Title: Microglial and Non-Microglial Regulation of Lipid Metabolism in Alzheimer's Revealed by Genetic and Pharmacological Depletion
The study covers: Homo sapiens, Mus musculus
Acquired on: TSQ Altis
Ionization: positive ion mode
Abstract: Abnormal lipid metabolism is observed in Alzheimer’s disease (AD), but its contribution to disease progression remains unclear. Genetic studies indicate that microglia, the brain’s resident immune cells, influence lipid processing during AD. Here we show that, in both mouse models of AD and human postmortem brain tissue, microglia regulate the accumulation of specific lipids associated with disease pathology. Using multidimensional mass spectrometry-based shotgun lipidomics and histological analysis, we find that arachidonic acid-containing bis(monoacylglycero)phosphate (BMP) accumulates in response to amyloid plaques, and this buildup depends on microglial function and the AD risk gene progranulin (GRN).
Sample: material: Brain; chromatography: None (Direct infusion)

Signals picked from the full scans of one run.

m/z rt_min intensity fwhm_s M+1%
626.7 0.06 2.9e5 2 -
621.8 0.06 2.5e5 8 -
602.9 0.06 2.5e5 5 -
942.0 0.06 1.6e5 5 -
967.9 0.06 1.1e5 5 -
614.7 0.07 3.3e5 4 -
594.9 0.07 3.0e5 16 -
980.1 0.07 1.5e5 10 -
831.9 0.08 2.9e5 4 -
896.1 0.08 2.2e5 4 -
956.6 0.08 2.0e5 6 -
894.0 0.08 1.6e5 3 -
619.0 0.08 3.1e5 9 -
718.9 0.08 2.2e5 4 -
501.7 0.08 2.2e5 5 -
512.9 0.09 3.0e5 5 -
585.7 0.09 2.8e5 10 -
885.8 0.09 2.3e5 7 -
883.3 0.09 2.1e5 5 -
952.0 0.09 2.0e5 5 -
926.7 0.09 1.7e5 9 -
628.4 0.10 3.3e5 7 -
586.8 0.10 2.3e5 4 -
902.1 0.10 2.3e5 9 -
638.7 0.10 2.3e5 7 -
913.2 0.10 2.2e5 3 -
611.9 0.10 2.0e5 7 -
650.0 0.10 1.9e5 9 -
998.7 0.10 1.5e5 4 -
626.4 0.11 2.5e5 6 -
616.6 0.11 2.4e5 2 -
560.7 0.12 2.4e5 2 -
525.8 0.12 2.1e5 4 -
978.4 0.12 2.1e5 9 -
588.8 0.12 2.0e5 4 -
642.0 0.12 1.5e5 5 -
592.0 0.13 2.8e5 7 -
920.6 0.13 2.2e5 3 -
864.8 0.13 2.5e5 5 -
623.8 0.13 2.4e5 9 -
531.4 0.14 3.3e5 19 -
655.2 0.14 3.1e5 9 -
948.1 0.14 2.8e5 4 -
530.0 0.14 2.3e5 6 -
970.7 0.14 1.8e5 6 -
929.2 0.14 1.7e5 4 -
980.9 0.14 1.1e5 7 -
620.3 0.15 2.8e5 18 -
997.7 0.15 1.5e5 5 -
655.3 0.16 3.3e5 21 -
993.8 0.16 1.5e5 8 76
589.9 0.17 2.8e5 4 -
591.0 0.17 2.7e5 9 -
917.7 0.17 2.5e5 5 -
594.1 0.18 2.3e5 7 -
914.1 0.18 1.9e5 8 -
869.8 0.18 1.7e5 6 -
641.2 0.18 3.0e5 13 -
511.4 0.18 2.6e5 2 -
712.9 0.18 2.4e5 4 -
943.4 0.18 2.4e5 7 -
938.2 0.18 1.7e5 8 -
504.6 0.18 1.3e5 5 -
966.1 0.18 1.0e5 2 -
612.9 0.19 3.3e5 7 -
617.4 0.19 2.9e5 3 -
927.8 0.19 2.4e5 3 -
515.5 0.19 2.0e5 6 -
554.9 0.20 3.5e5 13 -
617.7 0.20 3.4e5 5 -
663.8 0.20 2.5e5 9 -
635.0 0.20 2.4e5 6 -
610.6 0.20 2.3e5 9 -
828.0 0.20 2.3e5 8 -
951.6 0.20 1.9e5 11 -
616.0 0.21 2.7e5 3 -
536.5 0.21 2.7e5 8 -
957.7 0.21 2.0e5 4 -
968.7 0.21 1.4e5 7 -
967.4 0.21 1.3e5 7 -
514.0 0.22 3.3e5 8 -
597.4 0.22 2.9e5 6 -
596.6 0.22 2.8e5 20 -
672.9 0.22 2.1e5 5 -
919.8 0.22 1.7e5 3 -
908.2 0.22 1.6e5 6 -
988.2 0.22 1.5e5 10 -
745.7 0.23 3.1e5 3 -
940.2 0.23 1.6e5 3 -
602.4 0.23 3.4e5 17 -
587.7 0.23 2.5e5 3 -
666.7 0.23 2.2e5 4 -
889.0 0.23 2.1e5 7 -
906.1 0.23 2.0e5 7 -
927.4 0.23 1.8e5 6 -
971.2 0.23 1.7e5 8 -
598.3 0.24 3.0e5 9 -
578.2 0.25 3.3e5 2 -
670.7 0.25 3.1e5 3 -
668.0 0.25 2.8e5 6 -
621.8 0.25 2.5e5 4 -
882.1 0.25 2.1e5 5 -
904.8 0.25 1.6e5 6 -
967.0 0.25 1.5e5 8 95
618.2 0.26 2.9e5 13 -
580.7 0.26 2.9e5 4 -
659.9 0.26 2.6e5 5 -
889.8 0.26 2.4e5 9 -
542.5 0.26 1.9e5 3 -
996.7 0.26 1.7e5 4 -
955.9 0.26 1.2e5 7 -
727.6 0.27 2.7e5 7 -
710.2 0.28 3.3e5 4 -
568.8 0.28 2.9e5 5 -
546.0 0.28 2.8e5 6 -
530.7 0.28 1.9e5 3 -
919.1 0.28 1.3e5 6 -
553.9 0.28 3.3e5 7 -
528.6 0.28 2.9e5 5 -
654.6 0.28 2.8e5 5 -
730.8 0.28 2.1e5 3 -
525.5 0.28 2.1e5 6 -
903.8 0.29 2.3e5 9 -
644.0 0.29 2.0e5 13 -
985.6 0.29 1.8e5 11 -
520.3 0.30 3.0e5 13 -
622.5 0.30 2.6e5 12 -
881.2 0.30 1.9e5 8 -
999.4 0.30 1.6e5 10 -
998.2 0.30 1.5e5 3 -
985.0 0.30 1.5e5 11 -
513.7 0.31 2.9e5 9 -
685.6 0.31 2.8e5 18 -
582.4 0.32 2.5e5 4 -
717.6 0.32 2.5e5 7 -
619.8 0.32 2.5e5 6 -
610.2 0.32 2.3e5 6 -
959.9 0.32 1.9e5 6 -
924.2 0.32 1.5e5 7 -
935.1 0.32 9.5e4 4 -
871.0 0.33 3.4e5 4 -
618.9 0.33 3.3e5 6 -
637.7 0.33 2.3e5 12 -
969.0 0.33 1.1e5 3 -
719.2 0.33 3.4e5 4 -
578.8 0.33 3.0e5 8 -
589.8 0.33 2.6e5 8 -
956.5 0.33 2.2e5 6 -
974.8 0.33 1.5e5 6 -
713.5 0.34 2.8e5 8 -
605.9 0.34 2.2e5 5 -
897.0 0.34 2.1e5 4 -
963.6 0.34 1.9e5 20 -
590.8 0.35 2.7e5 3 -
877.6 0.35 2.4e5 9 -
929.1 0.35 2.2e5 5 -
505.7 0.35 1.9e5 3 -
998.5 0.35 1.7e5 14 -
585.5 0.36 2.6e5 8 -
887.7 0.36 2.4e5 10 -
646.9 0.36 2.4e5 9 -
520.0 0.36 1.9e5 6 -
513.4 0.37 3.3e5 3 -
579.4 0.37 2.9e5 22 -
962.4 0.37 2.4e5 6 -
659.1 0.38 2.8e5 6 -
636.0 0.38 2.8e5 3 -
554.0 0.38 3.4e5 4 -
536.0 0.38 3.1e5 8 -
891.5 0.38 2.8e5 20 -
655.9 0.38 1.9e5 17 -
664.0 0.38 1.8e5 6 -
568.1 0.39 2.6e5 13 -
941.3 0.39 2.0e5 6 -
951.5 0.39 2.0e5 5 -
917.9 0.39 1.9e5 5 -
998.1 0.39 1.8e5 4 -
958.9 0.39 1.7e5 5 -
514.4 0.40 3.0e5 10 -
624.7 0.40 2.2e5 3 -
983.3 0.40 1.7e5 6 -
527.9 0.41 2.8e5 6 -
944.3 0.41 2.7e5 5 -
979.4 0.41 2.7e5 6 -
612.6 0.41 2.4e5 8 -
954.8 0.41 2.4e5 4 -
998.9 0.41 2.0e5 4 -
610.7 0.42 2.7e5 6 -
961.1 0.42 2.3e5 4 -
985.7 0.42 2.1e5 3 -
650.1 0.42 2.0e5 3 -
926.8 0.42 1.9e5 6 -
638.8 0.43 3.0e5 5 -
617.6 0.43 2.7e5 4 -
664.3 0.43 2.6e5 9 -
826.0 0.43 2.0e5 3 -
529.8 0.43 3.0e5 4 -
595.5 0.43 2.8e5 8 -
533.9 0.44 3.3e5 14 -
542.4 0.44 3.2e5 7 -
514.2 0.44 2.7e5 10 -
671.9 0.44 2.7e5 6 -
852.3 0.44 2.6e5 2 -
625.1 0.44 2.1e5 4 -
991.5 0.44 2.1e5 19 -
708.8 0.44 1.8e5 5 -
544.0 0.45 3.3e5 4 -
956.6 0.45 3.0e5 7 -
615.7 0.45 2.2e5 5 -
719.6 0.46 2.7e5 13 -
884.0 0.46 2.0e5 7 -
950.0 0.47 3.2e5 4 -
899.7 0.47 2.9e5 6 -
952.0 0.47 2.9e5 2 -
978.0 0.47 2.6e5 3 -
956.0 0.47 2.6e5 7 -
994.9 0.47 2.4e5 6 -
957.9 0.47 2.3e5 2 -
966.3 0.48 3.4e5 20 -
965.6 0.48 3.0e5 11 -
934.3 0.48 2.9e5 8 -
988.5 0.48 2.8e5 14 -
968.3 0.48 2.7e5 11 -
969.6 0.48 2.7e5 6 -
970.6 0.48 2.7e5 6 -
970.2 0.49 3.5e5 10 -
623.8 0.49 3.4e5 6 -
702.8 0.49 3.4e5 8 -
622.1 0.49 3.2e5 3 -
937.7 0.49 3.1e5 8 -
953.9 0.49 3.1e5 7 -
668.1 0.49 3.0e5 15 -
535.3 0.49 3.0e5 2 -
888.1 0.49 2.6e5 8 -
980.6 0.49 2.6e5 11 -
976.6 0.49 3.4e5 7 -
519.8 0.49 3.3e5 7 -
904.4 0.49 3.2e5 14 -
641.1 0.49 3.2e5 7 -
911.0 0.49 3.1e5 11 -
557.6 0.49 3.1e5 4 -
938.5 0.49 3.1e5 18 -
882.1 0.49 3.0e5 5 -
611.1 0.49 2.9e5 6 -
905.8 0.49 2.8e5 5 -
974.1 0.49 2.7e5 3 -
986.5 0.49 2.6e5 4 -
926.5 0.50 3.3e5 6 -
935.0 0.50 3.2e5 3 -
909.1 0.50 3.2e5 6 -
955.7 0.50 3.2e5 10 -
559.8 0.50 3.2e5 5 -
921.0 0.50 3.1e5 4 -
998.4 0.50 3.0e5 7 -
983.6 0.50 3.0e5 7 -
908.1 0.50 2.9e5 7 -
522.3 0.50 2.8e5 9 -
616.3 0.51 3.4e5 15 -
552.2 0.51 3.3e5 7 -
644.6 0.51 2.9e5 11 -
610.2 0.51 2.9e5 13 -
640.1 0.51 2.8e5 3 -
967.5 0.51 2.7e5 7 -
991.8 0.52 3.4e5 17 -
726.8 0.52 3.3e5 3 -
666.9 0.52 3.2e5 3 -
673.6 0.52 3.2e5 12 -
894.8 0.52 3.1e5 20 -
729.0 0.52 2.9e5 3 -
517.7 0.52 2.3e5 3 -
586.1 0.53 3.5e5 6 -
701.1 0.53 3.5e5 6 -
625.3 0.53 3.2e5 5 -
627.9 0.53 2.7e5 5 -
963.4 0.53 2.7e5 11 -
919.0 0.54 3.4e5 15 86
864.1 0.54 3.4e5 3 -
612.0 0.54 3.2e5 7 -
927.9 0.54 3.1e5 11 -
988.9 0.54 3.0e5 13 -
643.5 0.54 2.9e5 15 -
924.2 0.54 2.8e5 6 -
540.5 0.54 2.5e5 12 -
977.6 0.54 3.4e5 19 88
888.8 0.54 3.3e5 18 -
976.2 0.54 3.2e5 19 -
971.4 0.54 3.2e5 21 -
540.0 0.54 3.1e5 13 -
875.0 0.54 3.0e5 4 -
966.8 0.54 2.9e5 10 -
960.9 0.54 2.9e5 7 -
883.1 0.54 2.8e5 6 -
663.8 0.54 2.7e5 10 -
983.1 0.54 2.7e5 16 -
989.5 0.55 3.5e5 10 -
994.6 0.55 3.3e5 12 93
993.5 0.55 3.1e5 12 -
571.7 0.55 2.7e5 4 -
714.5 0.56 3.4e5 12 -
633.9 0.56 3.4e5 11 -
893.9 0.56 3.3e5 6 -
785.1 0.57 3.2e5 5 -
825.2 0.57 3.1e5 6 -
649.9 0.57 2.9e5 4 -
584.1 0.58 3.1e5 12 -
999.4 0.58 2.8e5 18 -
884.0 0.58 2.7e5 7 -
991.3 0.58 2.5e5 11 -
908.1 0.59 3.5e5 13 -
968.5 0.59 3.2e5 273 -
578.4 0.59 2.4e5 3 -
666.5 0.59 3.4e5 20 -
940.5 0.59 3.2e5 32 -
965.3 0.59 3.0e5 3 -
950.0 0.59 3.0e5 6 -
588.7 0.59 2.9e5 4 -
616.1 0.60 3.4e5 11 -
851.2 0.60 3.3e5 6 -
664.6 0.60 3.3e5 18 -
977.1 0.60 3.1e5 11 -
917.0 0.60 3.0e5 5 -
513.8 0.60 2.7e5 3 -
938.2 0.60 2.4e5 2 -
573.9 0.61 3.5e5 3 -
997.4 0.61 3.4e5 11 -
608.9 0.61 3.4e5 8 -
518.6 0.61 3.3e5 9 -
907.5 0.61 3.2e5 21 -
689.7 0.61 3.2e5 12 -
955.0 0.61 3.0e5 14 -
577.6 0.62 3.5e5 4 -
979.3 0.62 3.3e5 26 -
876.9 0.62 3.2e5 11 -
958.8 0.62 3.1e5 6 -
697.6 0.62 3.1e5 5 -
942.5 0.62 3.0e5 21 -
645.7 0.62 3.0e5 17 -
557.9 0.62 2.7e5 5 -
543.4 0.62 2.6e5 5 -
615.6 0.62 2.5e5 5 -
829.0 0.63 3.4e5 6 -
614.1 0.63 3.4e5 3 -
967.7 0.63 3.0e5 6 -
628.1 0.63 2.1e5 3 -
620.2 0.64 3.4e5 8 -
865.3 0.64 3.3e5 3 -
954.4 0.64 3.3e5 23 -
924.5 0.64 3.2e5 16 -
872.9 0.64 2.9e5 6 -
643.1 0.64 2.9e5 9 -
665.2 0.64 2.9e5 8 -
915.1 0.64 3.4e5 17 -
611.5 0.64 3.1e5 8 -
872.0 0.64 3.1e5 6 -
938.7 0.64 3.0e5 10 -
964.8 0.64 2.9e5 5 -
714.1 0.64 2.9e5 5 -
878.0 0.64 2.7e5 4 -
859.9 0.65 3.4e5 5 -
962.4 0.65 3.4e5 29 -
935.4 0.65 3.3e5 13 -
885.3 0.65 3.0e5 3 -
882.0 0.65 3.0e5 4 -
971.7 0.65 3.0e5 11 -
625.9 0.65 2.9e5 8 -
983.9 0.65 2.6e5 5 -
555.9 0.66 3.4e5 4 -
612.1 0.66 3.0e5 9 -
652.7 0.67 3.3e5 5 -
655.9 0.67 3.2e5 10 -
975.3 0.67 2.8e5 4 -
559.9 0.68 3.4e5 6 -
676.3 0.68 3.2e5 10 -
643.8 0.68 3.1e5 12 -
611.2 0.68 2.7e5 4 -
993.0 0.68 2.6e5 6 -
614.5 0.69 3.5e5 9 -
627.5 0.69 3.1e5 273 -
918.5 0.69 3.1e5 17 -
863.1 0.69 3.0e5 4 -
997.1 0.69 2.9e5 5 -
650.1 0.69 2.9e5 3 -
689.0 0.69 3.3e5 6 -
923.9 0.69 3.1e5 6 -
554.0 0.69 2.8e5 6 -
689.3 0.70 3.4e5 6 -
616.4 0.70 3.4e5 8 -
890.8 0.70 3.3e5 4 -
982.2 0.70 3.2e5 283 -
727.1 0.70 2.9e5 3 -
988.1 0.70 2.9e5 8 -
660.4 0.71 3.3e5 3 -
626.6 0.71 2.6e5 6 -
908.9 0.72 3.5e5 7 -
639.5 0.72 3.4e5 9 -
890.0 0.72 3.3e5 6 -
588.2 0.72 3.3e5 8 -
685.8 0.72 3.2e5 14 -
615.7 0.72 3.1e5 5 -
648.3 0.72 3.0e5 7 -
